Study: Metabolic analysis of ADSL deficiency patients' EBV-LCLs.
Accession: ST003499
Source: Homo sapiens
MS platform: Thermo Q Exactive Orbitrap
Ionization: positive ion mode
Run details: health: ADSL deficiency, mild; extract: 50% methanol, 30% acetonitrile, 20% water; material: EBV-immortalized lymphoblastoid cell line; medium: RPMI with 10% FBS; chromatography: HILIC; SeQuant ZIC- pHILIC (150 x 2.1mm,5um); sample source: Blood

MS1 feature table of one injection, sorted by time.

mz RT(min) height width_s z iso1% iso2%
84.044 3.88 1.8e5 31 - - -
198.087 3.88 1.6e5 21 - - -
251.175 3.88 8.7e4 51 - - -
453.398 3.90 7.9e4 15 - - -
303.056 3.92 2.5e5 25 - - -
130.065 3.92 8.4e4 16 - - -
536.126 3.92 7.9e4 20 - - -
325.038 3.94 4.7e5 26 - - -
175.002 3.94 2.0e5 13 - - -
240.109 3.94 2.0e5 21 - - -
476.062 3.94 1.1e5 26 - - -
242.083 3.94 9.3e4 14 - - -
200.054 3.96 4.0e5 14 - - -
174.014 3.98 3.8e5 32 - - -
215.040 3.98 1.6e5 25 - - -
224.186 4.00 8.3e4 37 - - -
226.068 4.02 1.3e5 43 - - -
202.071 4.02 1.3e5 30 - - -
201.124 4.05 2.6e5 32 - - -
212.128 4.05 1.2e5 33 - - -
175.071 4.05 9.9e4 21 - - -
262.165 4.07 4.1e5 20 - - -
385.102 4.07 2.6e5 32 - - -
135.102 4.07 2.0e5 165 - - -
214.006 4.07 1.8e5 37 - - -
279.978 4.07 1.4e5 33 - - -
288.225 4.07 1.2e5 27 - - -
149.100 4.07 9.4e4 37 - - -
241.079 4.09 8.7e5 30 - - -
261.121 4.09 7.5e5 48 1 13 -
216.066 4.09 6.8e5 52 - - -
187.108 4.09 6.2e5 35 - - -
193.095 4.09 3.5e5 47 - - -
195.996 4.09 3.3e5 34 - - -
99.055 4.09 3.1e5 299 - - -
200.173 4.09 2.1e5 111 - - -
298.083 4.09 1.7e5 15 - - -
332.999 4.09 1.4e5 105 - - -
342.202 4.09 1.3e5 47 - - -
235.154 4.09 1.3e5 16 - - -
174.149 4.09 1.1e5 7 - - -
200.128 4.09 1.1e5 49 - - -
262.144 4.09 1.0e5 18 - - -
302.147 4.09 9.8e4 35 - - -
187.999 4.09 8.6e4 10 - - -
172.170 4.09 8.5e4 15 - - -
181.122 4.09 8.3e4 15 - - -
243.134 4.09 7.9e4 19 - - -
76.076 4.11 2.6e5 16 - - -
217.118 4.11 2.4e5 45 - - -
180.159 4.11 1.3e5 39 - - -
184.061 4.11 1.3e5 32 - - -
347.020 4.11 1.0e5 21 - - -
158.096 4.11 1.0e5 21 - - -
221.138 4.11 9.5e4 24 - - -
118.091 4.11 9.2e4 9 - - -
211.108 4.11 9.1e4 6 - - -
201.087 4.11 8.8e4 29 - - -
183.113 4.13 1.3e5 19 - - -
101.074 4.13 9.4e4 23 - - -
455.189 4.15 1.6e5 9 - - -
237.170 4.15 1.2e5 90 - - -
234.145 4.17 7.1e5 16 1 11 -
236.073 4.17 2.9e5 49 - - -
132.108 4.17 2.2e5 16 - - -
132.096 4.17 2.1e5 8 - - -
204.110 4.17 1.3e5 11 - - -
461.167 4.17 1.2e5 14 - - -
266.054 4.17 8.2e4 13 - - -
231.134 4.17 8.1e4 50 - - -
191.111 4.19 2.3e5 52 - - -
251.083 4.19 1.1e5 14 - - -
215.094 4.19 1.0e5 47 - - -
117.102 4.19 9.9e4 14 - - -
132.060 4.19 9.4e4 14 - - -
269.111 4.19 9.2e4 16 - - -
164.092 4.21 2.1e5 15 - - -
338.161 4.21 1.0e5 38 - - -
371.237 4.21 9.9e4 13 - - -
111.044 4.21 9.5e4 66 - - -
211.069 4.23 5.0e5 26 - - -
132.097 4.23 4.5e5 40 - - -
106.086 4.23 4.2e5 23 - - -
172.060 4.23 2.1e5 26 - - -
106.050 4.23 2.0e5 15 - - -
132.109 4.23 1.8e5 11 - - -
132.087 4.23 1.8e5 13 - - -
205.119 4.23 1.5e5 16 - - -
132.094 4.23 1.4e5 20 - - -
117.091 4.23 8.1e4 15 - - -
190.957 4.23 8.0e4 24 - - -
141.066 4.25 3.2e5 33 - - -
212.085 4.25 2.0e5 63 - - -
196.080 4.25 1.7e5 50 - - -
132.143 4.25 1.4e5 10 - - -
190.090 4.25 1.0e5 19 - - -
143.118 4.25 9.9e4 21 - - -
214.099 4.28 2.4e5 58 - - -
212.106 4.28 2.0e5 10 - - -
514.312 4.28 1.8e5 11 - - -
394.189 4.28 8.3e4 10 - - -
244.079 4.28 8.2e4 8 - - -
161.092 4.30 3.3e5 18 - - -
275.104 4.30 2.6e5 50 - - -
460.099 4.30 2.2e5 18 - - -
206.102 4.30 1.1e5 80 - - -
370.234 4.32 6.1e5 15 - - -
445.165 4.32 3.2e5 28 - - -
192.024 4.32 3.2e5 23 - - -
98.984 4.32 3.1e5 29 - - -
195.088 4.32 2.5e5 53 - - -
133.099 4.32 2.4e5 14 - - -
85.027 4.32 2.4e5 9 - - -
176.066 4.32 2.1e5 14 - - -
167.082 4.32 1.7e5 69 - - -
204.145 4.32 1.5e5 19 - - -
231.143 4.32 1.4e5 20 - - -
343.189 4.32 1.2e5 14 - - -
212.064 4.32 8.4e4 25 - - -
118.073 4.34 2.5e5 6 - - -
403.112 4.34 1.4e5 11 - - -
180.088 4.34 1.3e5 5 - - -
208.119 4.34 8.9e4 19 - - -
204.092 4.36 4.7e5 15 - - -
116.071 4.36 4.6e5 28 - - -
129.102 4.36 3.9e5 19 - - -
229.141 4.36 1.4e5 11 - - -
250.051 4.38 6.0e5 82 - - -
85.027 4.38 3.2e5 10 - - -
328.160 4.38 1.1e5 35 - - -
100.039 4.38 1.1e5 14 - - -
148.060 4.40 4.6e5 30 - - -
147.984 4.40 1.8e5 21 - - -
205.121 4.42 5.3e5 16 - - -
139.018 4.42 3.4e5 50 - - -
145.050 4.42 3.1e5 18 - - -
129.066 4.42 1.6e5 80 - - -
216.098 4.42 1.4e5 14 - - -
256.059 4.44 1.1e5 20 - - -
177.055 4.44 1.0e5 19 - - -
204.151 4.47 7.8e5 10 - - -
204.136 4.47 5.3e5 16 - - -
204.104 4.47 3.4e5 6 - - -
209.092 4.47 3.4e5 19 - - -
85.028 4.47 2.7e5 16 - - -
145.097 4.47 2.5e5 121 - - -
207.130 4.47 2.0e5 5 - - -
174.113 4.49 1.7e5 29 - - -
189.074 4.49 1.4e5 13 - - -
144.927 4.51 2.0e5 11 - - -
115.095 4.51 1.3e5 10 - - -
105.954 4.51 1.2e5 18 - - -
321.202 4.51 1.2e5 14 - - -
251.123 4.53 2.5e5 16 - - -
204.041 4.53 2.1e5 15 - - -
117.775 4.53 8.8e4 15 - - -
120.102 4.55 2.4e5 15 - - -
184.064 4.55 2.2e5 10 - - -
191.081 4.55 9.8e4 10 - - -
91.980 4.55 7.8e4 21 - - -
100.112 4.57 3.2e5 13 - - -
158.154 4.57 2.4e5 121 - - -
222.170 4.57 1.6e5 15 - - -
118.080 4.59 9.4e5 23 - - -
118.095 4.59 5.1e5 17 - - -
338.143 4.59 1.6e5 19 - - -
257.147 4.61 6.9e5 14 - - -
169.097 4.61 1.8e5 10 - - -
133.108 4.61 1.2e5 19 - - -
191.128 4.61 8.2e4 16 - - -
139.018 4.63 3.6e5 9 - - -
156.042 4.63 2.4e5 14 - - -
168.123 4.63 1.8e5 9 - - -
300.202 4.65 2.4e5 9 - - -
203.139 4.65 1.7e5 25 - - -
97.991 4.65 9.3e4 19 - - -
118.097 4.68 7.1e5 15 1 13 72
176.139 4.68 3.7e5 19 - - -
332.096 4.68 3.4e5 11 - - -
288.192 4.68 3.3e5 16 - - -
132.118 4.68 2.6e5 8 - - -
132.107 4.70 4.0e5 15 - - -
216.058 4.70 4.0e5 19 - - -
139.018 4.70 3.7e5 8 - - -
118.104 4.70 3.7e5 6 - - -
460.100 4.70 2.8e5 14 - - -
343.189 4.70 1.6e5 11 - - -
257.074 4.70 1.4e5 9 - - -
212.128 4.70 1.4e5 6 - - -
269.088 4.72 5.4e5 15 - - -
132.098 4.72 3.7e5 13 - - -
87.100 4.72 3.0e5 19 - - -
176.066 4.72 2.6e5 19 - - -
132.086 4.72 2.1e5 18 - - -
118.191 4.72 2.1e5 18 - - -
132.109 4.72 1.6e5 9 - - -
196.080 4.72 1.5e5 32 - - -
132.144 4.72 1.4e5 14 - - -
132.094 4.72 1.0e5 8 - - -
118.123 4.74 4.5e5 13 - - -
